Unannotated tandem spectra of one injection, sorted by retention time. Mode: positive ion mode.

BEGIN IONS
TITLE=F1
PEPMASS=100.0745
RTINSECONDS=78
90.525 10
96.510 8
97.026 8
100.074 100
END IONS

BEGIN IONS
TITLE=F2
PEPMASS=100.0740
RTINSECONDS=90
88.023 12
90.942 10
100.075 100
END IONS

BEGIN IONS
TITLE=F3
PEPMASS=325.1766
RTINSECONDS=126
110.070 14
124.070 14
140.046 14
156.078 14
166.071 13
166.104 14
167.038 14
172.097 21
181.102 18
187.025 14
207.110 30
213.077 18
238.088 19
325.177 100
END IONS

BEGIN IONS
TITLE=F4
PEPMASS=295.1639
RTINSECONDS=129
83.875 4
123.041 6
126.024 7
132.069 5
136.061 7
143.116 8
174.041 7
177.102 5
195.115 17
197.128 7
250.096 12
261.153 13
287.887 4
295.167 100
END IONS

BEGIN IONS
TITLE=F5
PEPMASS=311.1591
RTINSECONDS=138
86.098 3
120.080 4
129.098 2
130.058 2
211.108 3
237.853 2
249.102 3
274.117 2
292.125 2
299.179 2
304.131 3
309.125 3
309.179 14
311.160 100
END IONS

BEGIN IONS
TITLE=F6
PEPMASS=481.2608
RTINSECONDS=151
120.079 2
128.069 2
144.076 2
179.109 2
181.092 2
215.139 2
216.147 2
222.083 2
238.139 6
265.102 21
266.107 4
267.107 2
479.230 2
481.260 100
END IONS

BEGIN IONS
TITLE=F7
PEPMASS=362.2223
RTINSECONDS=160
80.055 31
87.059 11
89.059 100
102.067 43
122.092 11
126.090 15
131.071 12
133.085 81
141.067 16
155.095 24
177.110 39
184.135 13
221.141 12
347.089 11
END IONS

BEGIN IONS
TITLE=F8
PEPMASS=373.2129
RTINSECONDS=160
89.058 100
107.067 15
133.084 26
134.090 12
136.075 19
144.076 13
147.104 11
166.087 28
177.110 19
212.120 14
219.088 15
225.084 14
229.149 20
313.152 11
END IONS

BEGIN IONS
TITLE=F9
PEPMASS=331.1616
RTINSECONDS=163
124.073 8
166.077 7
179.077 7
181.063 8
207.077 16
225.090 17
244.140 9
249.090 16
263.075 8
285.104 11
295.085 14
296.100 7
329.146 7
331.160 100
END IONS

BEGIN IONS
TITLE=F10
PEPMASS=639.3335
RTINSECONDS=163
83.085 8
126.091 11
138.093 7
166.083 14
182.110 7
184.094 9
197.064 8
229.136 8
291.167 13
309.176 18
331.163 100
332.163 22
636.292 7
639.328 7
END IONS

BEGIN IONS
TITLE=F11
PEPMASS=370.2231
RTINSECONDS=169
83.083 28
126.089 28
136.076 16
168.103 24
244.095 16
329.697 29
330.204 18
337.703 32
338.707 100
339.212 25
348.231 23
359.711 18
368.163 18
370.225 41
END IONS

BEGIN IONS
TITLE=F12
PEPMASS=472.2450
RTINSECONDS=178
166.078 9
199.118 9
224.101 7
225.104 10
227.116 13
241.131 9
270.112 8
287.140 39
288.138 7
330.132 12
345.146 14
347.160 18
399.191 7
472.243 100
END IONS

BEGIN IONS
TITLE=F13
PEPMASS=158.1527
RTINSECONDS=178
102.094 21
128.060 13
158.150 100
END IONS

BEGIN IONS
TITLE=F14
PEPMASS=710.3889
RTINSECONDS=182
166.087 18
293.129 33
294.137 16
313.153 14
324.154 14
326.165 36
327.177 34
386.189 14
459.212 35
460.220 75
461.207 19
585.303 79
708.379 56
710.396 100
END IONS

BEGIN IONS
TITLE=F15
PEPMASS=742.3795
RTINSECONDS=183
150.089 61
152.070 15
259.145 13
285.159 14
293.179 17
315.165 14
343.164 27
344.167 34
358.178 21
470.271 16
512.291 22
599.287 22
740.374 32
742.381 100
END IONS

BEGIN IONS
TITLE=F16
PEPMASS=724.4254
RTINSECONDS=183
126.089 7
150.092 11
166.081 4
168.100 3
258.166 6
275.175 12
285.144 3
293.185 4
344.174 4
345.178 8
470.260 4
481.316 4
722.407 29
724.425 100
END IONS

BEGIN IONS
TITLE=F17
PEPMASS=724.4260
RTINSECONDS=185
150.091 26
151.092 8
166.088 7
258.162 7
275.173 14
277.151 6
285.158 6
343.164 12
344.173 6
345.185 16
470.267 11
511.297 6
722.412 25
724.426 100
END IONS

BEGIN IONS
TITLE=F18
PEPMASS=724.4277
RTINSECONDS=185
126.088 13
150.090 31
225.139 13
233.160 11
258.156 21
271.142 11
275.176 32
293.184 18
345.186 22
468.246 10
470.261 20
481.315 12
722.415 17
724.428 100
END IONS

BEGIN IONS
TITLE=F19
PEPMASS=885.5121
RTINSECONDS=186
343.165 69
344.167 19
376.203 17
377.207 20
508.246 16
509.248 16
510.257 35
633.328 17
635.345 47
636.344 26
760.423 59
761.430 23
883.499 35
885.513 100
END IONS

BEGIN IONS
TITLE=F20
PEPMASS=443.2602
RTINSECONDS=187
83.084 80
125.081 18
126.090 100
150.092 14
283.137 17
301.151 13
325.154 13
343.171 47
344.168 24
377.205 19
380.718 23
422.174 16
434.256 14
440.316 23
END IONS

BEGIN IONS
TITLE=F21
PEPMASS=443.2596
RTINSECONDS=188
83.082 26
126.090 100
134.070 11
164.069 12
180.098 14
194.099 15
225.129 12
271.133 13
301.150 16
302.164 24
317.188 18
343.164 34
380.723 23
443.260 27
END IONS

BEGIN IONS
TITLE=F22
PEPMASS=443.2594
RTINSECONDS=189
83.083 24
126.090 100
127.094 20
136.078 29
167.145 23
194.086 19
225.135 38
245.138 25
283.170 19
301.164 22
343.165 30
377.205 25
380.718 32
443.255 48
END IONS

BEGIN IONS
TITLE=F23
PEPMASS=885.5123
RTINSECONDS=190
343.166 50
344.166 17
508.242 18
509.249 17
510.264 22
517.311 17
561.307 17
562.307 18
634.333 25
635.344 26
760.425 62
761.428 21
883.492 72
885.515 100
END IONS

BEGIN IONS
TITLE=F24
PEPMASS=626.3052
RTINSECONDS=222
126.090 23
166.089 21
198.119 21
239.154 22
285.159 25
345.181 100
355.084 20
363.102 34
367.098 19
407.099 27
425.106 29
470.276 20
595.347 98
596.352 70
END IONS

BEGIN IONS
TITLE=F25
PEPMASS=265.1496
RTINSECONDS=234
81.071 100
90.945 59
103.028 61
135.114 78
138.041 59
161.134 85
201.004 54
233.130 63
234.113 65
235.021 59
235.119 78
245.136 65
247.015 69
253.212 56
END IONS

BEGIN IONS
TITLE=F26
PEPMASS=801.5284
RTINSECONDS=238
411.251 100
412.254 29
413.266 21
414.272 4
429.262 2
445.226 2
604.388 2
END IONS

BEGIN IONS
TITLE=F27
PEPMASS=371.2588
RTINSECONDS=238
105.070 13
119.085 19
133.099 20
143.087 17
145.100 35
147.116 54
148.120 14
199.148 17
307.233 14
325.252 100
326.258 31
353.246 39
355.266 15
371.260 73
END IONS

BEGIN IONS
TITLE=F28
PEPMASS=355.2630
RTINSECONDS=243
93.072 15
119.082 14
133.099 15
145.103 15
147.115 32
161.132 18
187.151 15
199.147 39
211.148 17
213.162 30
281.199 14
285.216 28
337.256 57
355.267 100
END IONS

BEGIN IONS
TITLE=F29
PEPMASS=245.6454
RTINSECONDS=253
119.086 24
125.982 19
139.051 15
181.016 16
183.096 16
184.986 15
189.066 20
190.079 19
191.178 16
204.097 20
225.134 23
234.140 100
235.150 21
237.158 16
END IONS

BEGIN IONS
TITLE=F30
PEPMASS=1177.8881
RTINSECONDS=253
195.137 3
215.180 3
221.153 3
243.209 3
247.169 3
339.269 6
357.279 100
358.282 23
359.287 3
375.290 9
767.582 3
785.594 33
786.598 16
787.598 3
END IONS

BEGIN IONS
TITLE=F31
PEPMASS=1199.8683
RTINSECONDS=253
357.274 1
415.282 100
416.286 24
417.289 4
433.293 13
434.294 4
807.573 20
808.579 10
809.583 3
END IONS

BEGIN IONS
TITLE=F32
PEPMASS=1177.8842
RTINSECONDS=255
215.178 3
243.211 3
247.168 3
275.201 3
339.267 7
355.262 5
357.279 100
358.282 23
375.290 8
783.579 5
784.583 4
785.593 28
786.594 14
787.600 4
END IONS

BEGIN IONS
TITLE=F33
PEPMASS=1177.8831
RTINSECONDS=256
195.136 7
215.180 6
247.171 5
339.267 6
355.262 6
357.278 100
358.280 26
359.284 5
375.288 8
783.576 12
784.578 7
785.592 29
786.601 17
787.595 4
END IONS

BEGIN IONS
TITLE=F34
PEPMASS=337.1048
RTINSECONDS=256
107.083 13
114.054 12
128.061 9
147.115 11
159.116 9
177.131 11
187.078 11
200.158 11
225.163 12
259.079 11
267.217 10
275.185 13
277.212 10
337.105 100
END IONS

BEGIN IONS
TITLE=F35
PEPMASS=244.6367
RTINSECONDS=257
102.970 13
174.064 11
176.094 12
179.176 13
204.043 12
206.097 10
224.117 19
224.135 16
224.249 13
229.198 12
231.092 12
233.129 100
234.144 12
242.139 15
END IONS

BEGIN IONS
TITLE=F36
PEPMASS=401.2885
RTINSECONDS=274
85.011 5
89.947 6
115.039 24
127.112 6
165.167 7
196.116 5
201.162 7
257.222 8
313.948 6
319.155 5
381.311 9
399.242 5
399.303 7
401.288 100
END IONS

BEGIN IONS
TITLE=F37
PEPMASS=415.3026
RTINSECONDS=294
109.063 56
121.127 52
129.070 61
133.064 56
147.072 50
160.082 100
231.186 50
266.249 54
311.186 67
338.282 50
373.280 74
395.300 70
397.319 50
400.317 72
END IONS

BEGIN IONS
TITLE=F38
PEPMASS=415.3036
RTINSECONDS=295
107.096 13
113.100 9
115.038 17
119.058 11
119.089 19
129.088 13
145.063 19
159.119 11
173.131 12
315.295 13
350.303 24
371.193 10
413.327 13
415.301 100
END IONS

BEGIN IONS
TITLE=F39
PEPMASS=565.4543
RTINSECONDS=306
81.069 19
95.083 13
99.087 11
121.099 26
135.115 21
149.129 26
163.147 16
181.124 13
195.136 25
217.194 14
245.229 21
341.283 33
359.295 100
360.293 27
END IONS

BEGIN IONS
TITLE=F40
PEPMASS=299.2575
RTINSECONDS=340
81.069 10
83.084 17
97.099 9
123.117 14
141.128 35
142.132 11
179.142 13
193.157 13
245.224 26
253.252 48
254.261 19
263.236 46
281.247 39
299.259 100
END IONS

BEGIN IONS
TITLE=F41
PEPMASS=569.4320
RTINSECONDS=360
79.048 3
83.082 3
95.074 3
126.092 3
148.105 3
195.148 4
197.122 3
426.338 12
427.334 3
444.346 100
445.348 30
551.416 10
552.418 8
569.437 23
END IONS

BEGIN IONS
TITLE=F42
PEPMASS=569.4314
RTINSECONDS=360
81.069 6
109.062 6
126.085 5
185.127 6
237.163 4
357.266 4
408.325 6
426.333 10
427.321 8
444.350 100
445.349 19
446.358 8
551.422 13
569.434 27
END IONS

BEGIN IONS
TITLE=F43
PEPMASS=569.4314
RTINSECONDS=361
121.104 8
126.092 13
135.071 7
135.112 14
255.042 7
315.213 7
408.318 6
426.350 13
444.350 100
445.353 50
446.347 11
551.422 25
552.427 7
569.432 66
END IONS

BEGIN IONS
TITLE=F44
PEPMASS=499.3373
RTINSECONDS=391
109.077 3
114.055 4
137.132 5
143.000 4
201.128 3
294.089 3
337.209 6
341.154 3
347.023 4
381.196 4
418.355 3
441.337 3
497.378 6
499.337 100
END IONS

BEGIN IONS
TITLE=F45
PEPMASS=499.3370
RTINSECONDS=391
109.099 5
127.038 4
152.086 5
237.107 4
247.092 4
372.292 6
377.388 4
397.242 5
412.364 4
478.404 5
482.343 5
483.376 5
497.324 6
499.338 100
END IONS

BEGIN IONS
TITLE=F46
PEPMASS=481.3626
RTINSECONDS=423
123.119 2
131.011 2
139.032 1
177.100 2
199.146 2
209.878 2
239.123 1
281.926 2
287.205 2
311.943 2
432.369 1
454.076 1
479.362 3
481.364 100
END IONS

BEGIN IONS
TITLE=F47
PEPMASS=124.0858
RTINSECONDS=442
83.062 11
124.086 100
END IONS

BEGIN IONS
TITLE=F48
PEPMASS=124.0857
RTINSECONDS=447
123.088 9
124.033 6
124.086 100
END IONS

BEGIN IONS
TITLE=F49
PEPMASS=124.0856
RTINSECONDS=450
123.041 7
123.082 6
124.035 17
124.086 100
END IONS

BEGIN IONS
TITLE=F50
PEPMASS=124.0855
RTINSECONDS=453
75.942 6
80.042 4
84.044 4
124.086 100
END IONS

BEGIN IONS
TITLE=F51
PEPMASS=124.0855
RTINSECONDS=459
83.058 14
115.960 4
124.086 100
END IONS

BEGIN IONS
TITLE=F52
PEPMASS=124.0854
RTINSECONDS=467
83.060 8
124.085 100
END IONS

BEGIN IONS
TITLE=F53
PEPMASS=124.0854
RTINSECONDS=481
124.035 15
124.056 4
124.086 100
END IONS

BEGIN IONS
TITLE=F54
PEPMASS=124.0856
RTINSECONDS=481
83.060 6
124.086 100
END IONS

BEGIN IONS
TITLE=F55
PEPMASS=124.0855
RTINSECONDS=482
107.058 8
124.085 100
END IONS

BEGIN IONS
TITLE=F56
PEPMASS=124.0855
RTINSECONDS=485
84.039 6
107.058 5
124.086 100
END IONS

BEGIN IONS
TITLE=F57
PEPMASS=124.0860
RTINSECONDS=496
83.062 15
124.085 100
END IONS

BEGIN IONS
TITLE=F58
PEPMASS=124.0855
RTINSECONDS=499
83.061 5
102.955 7
124.086 100
END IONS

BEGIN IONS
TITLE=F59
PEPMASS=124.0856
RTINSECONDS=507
123.089 9
124.035 11
124.086 100
END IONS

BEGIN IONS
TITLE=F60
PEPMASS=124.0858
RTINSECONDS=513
122.903 3
123.093 3
123.966 4
124.035 14
124.086 100
END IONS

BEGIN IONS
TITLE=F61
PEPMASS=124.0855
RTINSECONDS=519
123.091 12
124.035 10
124.058 3
124.086 100
END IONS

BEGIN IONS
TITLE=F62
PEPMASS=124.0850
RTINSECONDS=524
83.059 4
124.085 100
END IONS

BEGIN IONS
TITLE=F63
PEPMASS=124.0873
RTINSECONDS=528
123.091 11
123.848 4
123.968 2
124.087 100
END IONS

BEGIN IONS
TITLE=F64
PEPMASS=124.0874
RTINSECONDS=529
83.061 14
84.044 6
107.059 4
124.088 100
END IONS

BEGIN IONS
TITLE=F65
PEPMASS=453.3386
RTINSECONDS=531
79.054 2
166.087 1
187.038 100
188.041 9
189.052 2
205.054 4
247.052 2
253.927 1
282.106 1
283.165 2
284.824 2
297.146 2
305.147 1
453.341 66
END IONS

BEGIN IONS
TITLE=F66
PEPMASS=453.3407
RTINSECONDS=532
86.095 2
87.975 1
172.016 1
176.070 1
187.039 100
188.044 7
193.007 1
205.048 8
221.111 1
284.809 3
285.248 2
323.154 1
406.852 1
453.341 92
END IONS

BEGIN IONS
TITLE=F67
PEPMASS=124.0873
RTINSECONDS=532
83.058 8
96.048 5
124.088 100
END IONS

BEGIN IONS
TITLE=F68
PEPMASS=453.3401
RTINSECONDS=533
80.946 1
137.060 2
166.060 1
186.994 1
187.038 84
188.042 14
203.903 1
205.049 2
284.834 3
363.251 3
393.195 1
450.422 3
451.276 3
453.339 100
END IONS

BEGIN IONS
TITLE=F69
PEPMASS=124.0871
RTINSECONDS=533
83.058 6
124.087 100
END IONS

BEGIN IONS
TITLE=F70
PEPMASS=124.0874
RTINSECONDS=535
83.064 5
124.088 100
END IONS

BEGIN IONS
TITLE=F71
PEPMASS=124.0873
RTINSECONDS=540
84.059 5
124.088 100
END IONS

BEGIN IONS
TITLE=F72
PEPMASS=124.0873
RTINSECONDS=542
82.053 7
82.934 3
83.061 6
107.064 7
124.088 100
END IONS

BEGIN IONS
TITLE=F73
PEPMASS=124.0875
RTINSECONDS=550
83.102 1
124.087 100
END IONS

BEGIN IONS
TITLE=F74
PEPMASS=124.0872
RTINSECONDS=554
123.082 3
123.098 6
123.965 4
124.039 14
124.088 100
END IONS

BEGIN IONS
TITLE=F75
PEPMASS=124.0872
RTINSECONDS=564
84.055 2
124.087 100
END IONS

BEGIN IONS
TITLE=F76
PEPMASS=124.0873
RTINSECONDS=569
123.965 12
124.088 100
END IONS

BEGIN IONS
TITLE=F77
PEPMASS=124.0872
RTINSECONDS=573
83.062 6
124.087 100
END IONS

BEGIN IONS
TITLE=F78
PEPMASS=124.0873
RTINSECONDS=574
81.043 5
82.059 4
107.059 9
124.089 100
END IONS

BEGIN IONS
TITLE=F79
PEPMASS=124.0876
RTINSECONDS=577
83.059 5
124.088 100
END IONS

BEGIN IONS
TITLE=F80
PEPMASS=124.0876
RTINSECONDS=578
83.056 7
124.087 100
END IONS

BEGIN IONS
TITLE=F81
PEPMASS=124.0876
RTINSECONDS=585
82.944 2
83.061 3
124.088 100
END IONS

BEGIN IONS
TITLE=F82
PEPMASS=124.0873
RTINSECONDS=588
107.061 14
124.088 100
END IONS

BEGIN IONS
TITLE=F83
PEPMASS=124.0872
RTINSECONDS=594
84.046 2
124.087 100
END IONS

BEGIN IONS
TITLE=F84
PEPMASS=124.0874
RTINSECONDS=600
80.048 2
83.060 8
84.081 3
124.088 100
END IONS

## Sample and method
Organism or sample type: Homo sapiens
Acquired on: maXis
Sample: extract: methanol-water (1:1); clinical group: liver cirrhosis; method: reverse phase C18, ESI positive, maXis II; material: feces
Data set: twin study
Tags: fecal, NAFLD, twins
Accession: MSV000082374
